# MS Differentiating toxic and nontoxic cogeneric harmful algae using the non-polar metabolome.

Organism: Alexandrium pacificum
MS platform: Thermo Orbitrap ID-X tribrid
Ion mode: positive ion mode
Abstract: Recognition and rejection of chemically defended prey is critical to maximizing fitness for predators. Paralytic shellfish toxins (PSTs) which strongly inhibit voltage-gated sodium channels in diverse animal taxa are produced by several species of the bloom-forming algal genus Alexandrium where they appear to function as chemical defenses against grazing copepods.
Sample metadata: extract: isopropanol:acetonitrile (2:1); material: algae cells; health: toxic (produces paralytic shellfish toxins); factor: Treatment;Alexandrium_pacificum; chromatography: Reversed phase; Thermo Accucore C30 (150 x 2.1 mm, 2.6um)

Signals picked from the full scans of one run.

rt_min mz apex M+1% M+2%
1.31 428.337 1.8e6 24 -
1.31 328.285 8.7e5 20 -
1.31 304.285 7.7e5 - -
1.31 1069.716 6.6e5 65 23
1.32 697.341 6.6e5 39 -
1.32 470.384 5.9e5 28 -
1.34 304.300 1.6e6 20 -
1.35 474.342 5.6e5 - -
1.37 536.254 6.8e5 24 -
1.39 342.300 1.7e6 20 -
1.39 297.242 9.7e5 19 -
1.39 384.347 8.1e5 22 -
1.39 444.368 5.0e5 30 -
1.39 398.363 5.0e5 32 -
1.41 492.353 9.1e5 28 -
1.41 297.326 7.3e5 15 -
1.43 372.311 1.5e6 21 -
1.43 533.272 1.3e6 33 -
1.43 358.295 1.2e6 - -
1.43 462.321 8.7e5 28 -
1.43 556.348 7.8e5 32 -
1.43 349.237 7.0e5 21 -
1.43 414.358 5.8e5 30 -
1.44 462.343 2.8e6 27 7
1.45 692.416 4.9e5 40 -
1.46 586.416 1.5e6 27 -
1.46 630.442 9.8e5 43 -
1.46 674.469 6.1e5 30 -
1.46 486.379 5.0e5 33 -
1.47 542.390 1.8e6 24 -
1.48 498.364 1.4e6 26 -
1.49 410.311 1.0e6 23 -
1.49 454.337 1.0e6 27 -
1.49 438.343 6.2e5 25 -
1.49 394.316 5.1e5 26 -
1.50 718.401 9.1e5 43 -
1.50 506.369 7.1e5 26 -
1.50 472.363 6.8e5 29 -
1.52 536.358 1.6e6 37 5
1.52 335.258 1.1e6 26 -
1.52 474.306 9.9e5 29 -
1.53 398.326 2.2e6 30 -
1.53 502.337 1.8e6 34 -
1.53 342.300 1.6e6 26 -
1.53 297.242 6.7e5 - -
1.54 442.389 7.4e5 27 -
1.54 388.212 5.6e5 32 -
1.54 384.347 5.1e5 - -
1.54 400.342 3.1e6 26 -
1.54 535.288 1.2e6 23 -
1.54 351.253 1.0e6 22 -
1.54 512.358 7.4e5 24 -
1.54 558.364 5.6e5 32 -
1.55 368.292 3.0e6 16 -
1.55 312.230 1.4e6 20 -
1.55 386.326 1.1e6 27 -
1.55 303.195 7.3e5 19 -
1.55 348.253 6.7e5 30 -
1.55 428.373 4.9e5 29 -
1.56 211.109 9.2e5 - -
1.56 355.280 7.0e5 - -
1.57 400.306 1.1e6 17 -
1.58 384.274 1.5e6 23 -
1.58 426.358 6.7e5 28 -
1.58 454.389 6.3e5 25 -
1.58 426.321 6.0e5 23 -
1.58 307.190 4.8e5 - -
1.59 440.373 6.4e5 30 -
1.59 468.405 5.0e5 31 -
1.59 440.337 4.7e5 24 -
1.60 332.331 1.9e6 25 -
1.60 416.337 5.4e5 23 -
1.60 652.374 5.0e5 35 -
1.60 638.358 4.7e5 28 -
1.61 456.368 8.2e5 24 -
1.62 412.306 7.2e5 26 -
1.62 454.353 4.8e5 24 -
1.63 296.258 5.0e5 17 -
1.64 414.321 9.9e5 26 -
1.64 385.270 8.8e5 - -
1.64 249.185 7.1e5 - -
1.65 363.214 2.9e6 18 -
1.65 358.259 2.3e6 22 -
1.65 708.411 9.9e5 34 -
1.65 356.316 7.8e5 28 -
1.65 680.379 7.5e5 38 9
1.65 295.190 7.5e5 10 -
1.65 884.594 7.2e5 46 14
1.65 840.568 1.2e6 54 17
1.65 311.258 5.7e5 19 -
1.66 796.542 2.0e6 50 10
1.66 421.233 9.8e5 22 -
1.67 752.516 3.4e6 41 10
1.67 476.358 1.6e6 30 -
1.67 150.027 6.3e5 - -
1.67 748.542 5.2e5 38 -
1.68 301.141 2.2e6 20 -
1.68 205.086 2.1e6 16 -
1.68 354.984 1.5e6 - -
1.68 704.516 9.4e5 41 -
1.69 660.489 1.6e6 37 9
1.70 616.463 3.4e6 32 6
1.71 353.269 5.4e5 19 -
1.72 532.384 3.6e6 28 5
1.72 584.356 3.5e6 36 7
1.72 556.348 1.7e6 31 -
1.72 556.442 7.1e5 24 -
1.73 488.358 2.3e6 29 -
1.73 512.416 1.9e6 22 -
1.73 444.332 1.3e6 19 -
1.73 489.340 7.0e5 - -
1.73 416.337 5.0e5 - -
1.74 423.332 2.4e6 24 8
1.74 354.264 1.3e6 - -
1.74 472.363 6.5e5 - -
1.74 467.358 5.2e5 30 -
1.75 445.313 2.3e6 26 -
1.76 466.410 1.7e6 26 -
1.76 520.384 8.8e5 - -
1.76 480.426 6.6e5 35 -
1.76 151.097 4.9e5 - -
1.77 422.384 3.1e6 22 -
1.77 436.400 9.6e5 40 -
1.77 378.358 8.5e5 - -
1.77 313.235 1.9e6 17 -
1.79 708.411 9.7e5 49 19
1.79 412.306 6.9e5 29 -
1.80 384.347 1.7e6 25 -
1.80 476.358 1.3e6 33 -
1.80 339.289 1.1e6 21 -
1.80 386.326 8.2e5 29 -
1.80 440.410 7.8e5 36 -
1.81 426.394 1.4e6 28 -
1.81 680.379 7.7e5 40 -
1.81 834.579 6.4e5 48 -
1.82 790.552 1.6e6 36 10
1.82 544.363 8.4e5 38 -
1.83 746.526 2.9e6 37 9
1.83 291.232 5.0e5 - -
1.84 414.358 1.3e6 22 -
1.84 564.390 7.6e5 32 -
1.84 456.405 6.8e5 30 -
1.85 425.215 9.3e5 23 -
1.85 574.326 5.1e5 - -
1.85 642.479 4.7e5 26 -
1.86 403.233 1.4e6 26 -
1.86 490.337 7.4e5 33 -
1.86 898.610 4.8e5 36 -
1.87 810.557 1.3e6 43 16
1.87 854.584 6.9e5 57 -
1.87 360.362 6.0e5 - -
1.87 514.410 5.6e5 29 -
1.88 554.426 1.1e6 28 -
1.88 370.332 1.1e6 29 -
1.88 598.453 8.5e5 29 -
1.88 531.350 8.3e5 26 10
1.88 325.274 5.7e5 22 -
1.88 575.376 5.0e5 25 -
1.88 722.505 2.1e6 41 9
1.88 766.531 1.6e6 53 11
1.88 510.400 1.3e6 24 25
1.88 487.324 8.6e5 33 -
1.88 412.378 5.1e5 26 -
1.89 307.227 2.7e6 22 -
1.89 352.285 1.4e6 24 -
1.89 512.356 7.0e5 29 -
1.89 712.442 6.6e5 50 12
1.89 275.201 5.7e5 - -
1.90 678.479 2.6e6 36 9
1.90 422.348 2.2e6 24 -
1.90 466.374 2.2e6 - -
1.90 394.316 2.0e6 20 -
1.90 534.400 1.2e6 32 -
1.90 443.298 1.2e6 26 -
1.90 377.290 1.1e6 17 -
1.90 227.201 9.9e5 - -
1.90 641.188 9.8e5 37 -
1.91 634.452 2.7e6 42 7
1.91 399.272 1.5e6 21 -
1.91 297.242 1.2e6 30 -
1.91 319.224 8.3e5 22 -
1.91 378.321 6.8e5 31 -
1.91 339.289 6.7e5 - -
1.92 590.426 2.6e6 33 5
1.92 342.300 1.0e6 20 -
1.92 279.232 8.6e5 22 -
1.92 426.358 5.6e5 40 -
1.93 625.193 5.9e5 43 -
1.93 702.442 5.4e5 39 -
1.94 546.400 2.3e6 33 6
1.94 607.183 1.9e6 40 12
1.94 360.362 1.5e6 25 -
1.94 685.251 7.8e5 44 13
1.94 391.263 7.7e5 30 -
1.94 581.399 6.8e5 38 -
1.94 468.405 5.8e5 35 -
1.95 502.374 1.7e6 30 -
1.95 556.384 8.9e5 33 -
1.95 484.436 6.9e5 34 -
1.96 442.389 2.1e6 33 -
1.96 458.348 1.2e6 25 -
1.96 486.379 7.1e5 25 -
1.96 470.420 6.9e5 26 -
1.96 510.452 4.8e5 28 -
1.97 470.384 1.5e6 31 -
1.97 400.342 1.3e6 24 -
1.97 428.373 9.2e5 29 -
1.97 397.331 6.5e5 30 -
1.97 442.353 5.9e5 31 -
1.97 386.290 5.6e5 - -
1.97 484.400 5.4e5 - -
1.97 440.373 4.7e5 - -
1.98 456.368 2.4e6 29 -
1.98 337.237 9.0e5 17 14
1.98 402.300 8.9e5 32 -
1.98 384.347 8.5e5 21 -
1.98 325.358 7.6e5 21 -
1.98 369.264 7.1e5 23 -
1.98 498.415 5.8e5 34 -
1.98 656.416 5.6e5 57 -
1.98 341.247 5.2e5 - -
1.98 458.384 4.6e5 24 -
1.99 357.242 8.2e5 26 -
2.00 590.390 1.1e6 31 -
2.00 840.477 5.7e5 52 -
2.00 580.343 6.0e5 39 -
2.00 350.290 5.2e5 - -
2.01 979.740 3.5e6 49 -
2.01 1001.722 2.2e6 45 19
2.01 614.484 9.0e5 - -
2.01 864.625 6.3e5 48 -
2.01 702.536 5.5e5 33 -
2.02 574.395 2.3e6 30 -
2.02 658.510 7.5e5 39 -
2.02 712.463 5.7e5 - -
2.03 613.352 2.5e6 44 -
2.03 776.573 1.2e6 40 -
2.03 820.599 8.6e5 37 -
2.03 1278.745 8.0e5 92 -
2.03 648.891 7.4e5 - -
2.03 964.069 7.3e5 - -
2.03 535.321 6.1e5 43 -
2.04 311.294 8.1e5 19 -
2.04 602.426 7.9e5 - -
2.04 604.406 7.2e5 29 -
2.04 463.131 5.2e5 - -
2.05 360.362 3.8e6 30 4
2.05 648.390 3.2e6 46 6
2.05 732.547 1.4e6 44 -
2.05 570.458 1.1e6 32 -
2.06 688.521 1.7e6 32 -
2.06 526.431 1.3e6 27 -
2.06 482.405 1.1e6 - -
2.06 438.379 1.0e6 24 -
2.06 718.468 5.9e5 - -
2.07 644.494 1.8e6 32 -
2.07 512.431 7.8e5 39 -
2.07 484.400 6.4e5 33 -
2.07 530.348 6.3e5 37 -
2.08 600.468 2.2e6 33 -
2.08 588.411 1.5e6 37 -
2.08 516.389 1.1e6 29 -
2.08 309.242 8.7e5 - -
2.09 556.442 2.7e6 32 -
2.09 391.263 1.1e6 29 -
2.09 385.342 7.1e5 - -
2.10 472.363 2.0e6 26 -
2.10 587.321 1.2e6 40 87
2.10 438.288 5.1e5 - -
2.11 512.416 3.1e6 22 -
2.11 626.426 2.2e6 31 -
2.11 746.520 1.6e6 49 13
2.11 641.188 8.0e5 33 -
2.11 701.246 7.0e5 64 -
2.11 415.212 5.4e5 - -
2.11 394.353 5.2e5 - -
2.11 532.384 4.6e5 - -
2.12 468.389 2.6e6 24 -
2.12 635.466 1.1e6 32 -
2.12 414.358 1.1e6 25 -
2.12 473.345 6.3e5 - -
2.12 653.477 6.2e5 - -
2.12 630.511 5.1e5 - -
2.12 424.363 2.2e6 29 -
2.12 735.498 1.4e6 52 -
2.12 429.319 7.7e5 - -
2.12 730.543 6.7e5 44 -
2.13 774.515 7.3e5 43 -
2.13 818.584 5.8e5 - -
2.13 528.426 5.4e5 - -
2.14 618.379 1.7e6 44 -
2.14 380.337 1.5e6 18 25
2.14 381.336 1.3e6 28 -
2.14 468.441 1.1e6 27 -
2.14 548.301 1.1e6 36 -
2.14 576.332 9.8e5 - -
2.14 426.394 9.5e5 - -
2.14 363.311 9.1e5 21 -
2.14 531.274 8.9e5 42 -
2.14 774.557 8.6e5 46 -
2.14 482.457 8.2e5 37 -
2.14 632.395 8.1e5 45 -
2.14 696.447 7.5e5 42 -
2.14 385.292 7.3e5 - -
2.14 596.416 7.1e5 - -
2.14 336.326 5.4e5 - -
2.14 408.368 5.3e5 - -
2.15 403.284 3.0e6 30 -
2.15 835.529 2.2e6 50 21
2.15 730.531 1.5e6 43 -
2.15 319.284 9.9e5 - -
2.15 870.572 8.5e5 54 -
2.15 544.384 8.1e5 - -
2.15 853.540 8.1e5 60 -
2.15 590.351 7.9e5 37 -
2.15 834.533 4.7e5 - -
2.16 718.468 3.3e6 46 13
2.16 631.363 2.8e6 48 -
2.16 686.505 2.6e6 35 -
2.16 732.484 1.8e6 55 -
2.16 654.458 1.8e6 35 -
2.16 848.584 1.1e6 - -
2.16 830.574 1.1e6 66 27
2.16 311.237 8.7e5 32 -
2.16 398.363 7.8e5 40 -
2.16 834.615 7.7e5 54 -
2.16 336.311 7.7e5 - -
2.16 660.429 6.7e5 - -
2.16 570.473 5.8e5 - -
2.16 411.347 5.8e5 - -
2.16 446.307 5.7e5 - -
2.16 1278.745 5.1e5 - -
2.16 542.442 5.1e5 - -
2.16 411.172 4.9e5 - -
2.16 1055.622 4.6e5 - -
2.17 744.505 2.6e6 61 10
2.17 352.321 1.1e6 17 -
2.17 312.363 1.0e6 28 -
2.17 790.589 9.3e5 54 -
2.17 353.305 7.7e5 - -
2.17 496.436 6.3e5 33 -
2.17 526.447 6.1e5 - -
2.17 556.457 5.6e5 47 -
2.17 440.410 5.2e5 - -
2.17 758.520 4.9e5 - -
2.18 637.305 2.1e6 47 -
2.18 746.563 1.2e6 46 -
2.18 642.458 8.0e5 47 -
2.18 659.287 7.9e5 - -
2.18 710.395 5.5e5 - -
2.18 383.316 4.9e5 - -
2.18 409.379 4.6e5 - -
2.19 980.558 2.4e6 59 22
2.19 656.452 2.2e6 40 6
2.19 702.536 1.6e6 43 -
2.19 428.373 8.9e5 - -
2.19 559.382 6.7e5 - -
2.20 658.510 1.9e6 38 -
2.20 435.395 1.5e6 23 -
2.20 353.389 1.0e6 28 -
2.20 369.348 8.0e5 32 -
2.20 964.563 7.4e5 60 -
2.20 962.547 7.0e5 66 -
2.20 546.400 6.3e5 - -
2.20 985.513 6.2e5 50 -
2.20 669.256 4.7e5 - -
2.21 614.484 2.3e6 31 -
2.21 510.400 2.3e6 27 -
2.21 516.390 9.6e5 27 -
2.21 279.232 6.5e5 - -
2.21 758.472 6.1e5 37 -
2.21 609.198 5.9e5 49 -
2.21 515.355 5.1e5 - -
2.21 333.240 4.7e5 - -
2.22 356.316 2.4e6 18 -
2.22 466.374 1.8e6 25 -
2.22 868.509 1.6e6 57 -
2.22 369.384 9.4e5 - -
2.22 471.329 7.6e5 - -
2.22 735.552 7.2e5 34 -
2.22 640.204 6.7e5 60 -
2.22 482.420 5.5e5 42 -
2.22 339.289 5.1e5 - -
2.22 528.462 4.9e5 - -
2.22 468.405 4.8e5 - -
2.23 570.458 2.7e6 28 -
2.23 348.203 1.1e6 27 -
2.23 422.348 1.1e6 33 -
2.23 412.379 9.0e5 25 -
2.23 540.462 8.2e5 - -
2.23 367.321 7.7e5 22 -
2.23 351.253 7.5e5 28 -
2.23 454.425 7.1e5 32 -
2.23 510.452 6.5e5 42 -
2.23 425.363 5.1e5 - -
2.23 526.431 3.1e6 22 -
2.23 484.436 1.9e6 33 -
2.23 470.420 1.1e6 25 -
2.23 430.389 9.9e5 - -
2.23 615.405 8.7e5 44 -
